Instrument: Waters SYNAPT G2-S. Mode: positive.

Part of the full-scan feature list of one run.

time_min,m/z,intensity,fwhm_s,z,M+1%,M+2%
13.82,802.0946,3.6e3,35,-,-,-
13.82,842.0097,3.1e3,33,-,-,-
13.89,802.0468,5.4e3,43,3,77,-
13.89,847.4485,4.7e3,33,-,-,-
13.89,807.3885,4.3e3,51,-,-,-
13.89,803.6991,4.2e3,26,-,-,-
13.89,842.1068,4.2e3,43,-,-,-
13.89,766.8761,4.2e3,26,-,-,-
13.89,801.9463,3.9e3,30,-,-,-
13.89,770.4637,3.7e3,33,-,-,-
13.89,805.0005,3.6e3,38,-,-,-
13.89,845.9531,3.4e3,43,-,-,-
13.89,809.1016,3.3e3,25,-,-,-
13.89,835.2033,2.8e3,26,-,-,-
13.89,836.3951,2.6e3,51,-,-,-
13.89,844.9309,2.6e3,47,-,-,-
13.97,785.7911,7.7e3,21,-,-,-
13.97,785.9914,6.8e3,16,-,-,-
13.97,840.6946,5.0e3,43,-,-,-
13.97,801.4262,4.8e3,26,-,-,-
13.97,840.1483,4.7e3,56,2,121,-
13.97,803.3823,3.9e3,30,-,-,-
13.97,799.8143,3.7e3,26,-,-,-
13.97,844.4003,3.2e3,30,-,-,-
13.97,770.6375,2.8e3,42,-,-,-
14.03,839.1558,7.4e3,42,-,-,-
14.03,839.3401,4.9e3,46,1,61,106
14.03,832.6461,4.4e3,46,-,-,-
14.03,809.1466,4.4e3,51,-,-,-
14.03,842.1469,3.8e3,26,-,-,-
14.11,808.8485,6.5e3,30,-,-,-
14.11,842.3039,2.9e3,30,-,-,-
14.17,835.4156,3.2e3,25,-,-,-
14.26,770.4309,3.8e3,35,-,-,-
14.26,810.5938,2.3e3,26,-,-,-
14.32,811.2890,3.7e3,38,-,-,-
14.32,834.0941,2.6e3,17,-,-,-
14.38,845.9560,4.5e3,68,-,-,-
14.38,845.7571,4.4e3,80,-,-,-
14.38,839.1376,3.0e3,38,-,-,-
